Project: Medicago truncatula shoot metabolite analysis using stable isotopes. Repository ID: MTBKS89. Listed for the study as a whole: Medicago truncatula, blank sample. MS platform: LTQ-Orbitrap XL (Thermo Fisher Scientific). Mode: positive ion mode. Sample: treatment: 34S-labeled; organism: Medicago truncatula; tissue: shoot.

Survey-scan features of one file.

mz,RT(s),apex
762.668,333,9.1e5
164.074,333,9.0e5
846.629,333,7.7e5
778.642,333,6.9e5
290.847,334,8.8e6
206.886,334,7.5e6
458.770,334,1.9e6
374.809,334,1.8e6
542.731,334,1.8e6
208.884,334,1.7e6
231.988,334,1.1e6
315.950,334,8.1e5
626.693,334,6.8e5
212.852,336,1.7e6
296.813,336,1.4e6
194.033,336,1.3e6
174.896,336,1.2e6
251.030,337,6.1e6
189.160,337,5.8e6
334.992,337,2.7e6
297.036,337,1.8e6
177.098,337,1.6e6
235.057,337,1.4e6
418.953,337,1.2e6
386.963,337,1.1e6
319.018,337,8.4e5
175.119,339,1.6e8
213.075,339,1.7e7
349.230,339,1.7e7
176.116,339,2.3e6
349.007,339,1.6e6
340.181,339,1.6e6
196.048,339,1.5e6
197.101,339,1.2e6
311.051,340,2.2e6
175.119,342,8.2e7
171.016,343,8.9e6
156.077,343,2.5e6
307.172,343,1.3e6
133.060,345,2.6e8
106.050,345,2.6e6
155.043,345,1.4e6
116.034,345,1.2e6
303.070,345,1.2e6
134.064,346,1.2e7
529.221,346,6.2e6
397.167,346,4.9e6
793.328,346,2.9e6
661.274,346,2.5e6
925.381,346,2.0e6
595.248,346,1.9e6
133.056,346,1.8e6
134.058,346,1.8e6
133.064,346,1.5e6
727.301,346,1.3e6
859.354,346,1.3e6
529.723,346,1.3e6
133.054,346,1.1e6
793.662,346,1.0e6
925.715,346,9.8e5
133.051,346,9.6e5
825.987,346,8.2e5
842.316,346,7.4e5
925.883,346,7.3e5
908.343,346,6.8e5
133.061,348,2.1e8
627.198,348,1.7e6
578.209,348,1.6e6
644.236,348,1.3e6
759.251,348,1.1e6
150.076,348,1.0e6
710.263,348,9.3e5
776.290,348,7.0e5
495.144,350,1.0e6
147.076,351,2.1e7
130.050,351,3.3e6
134.045,351,2.4e6
102.055,351,2.1e6
133.061,352,4.5e7
279.130,352,1.6e6
122.071,352,1.2e6
147.076,354,2.8e7
185.032,354,1.3e6
293.145,354,1.1e6
120.065,355,1.2e6
265.112,356,4.6e7
147.077,356,1.4e7
184.073,356,3.4e6
102.055,356,2.0e6
122.071,356,1.8e6
266.109,356,6.8e5
133.060,358,2.2e7
189.135,358,2.7e6
120.066,358,2.4e6
148.060,359,2.3e6
144.048,359,9.0e5
177.087,362,7.2e5
148.060,363,3.0e7
133.061,363,1.7e7
130.050,363,3.3e6
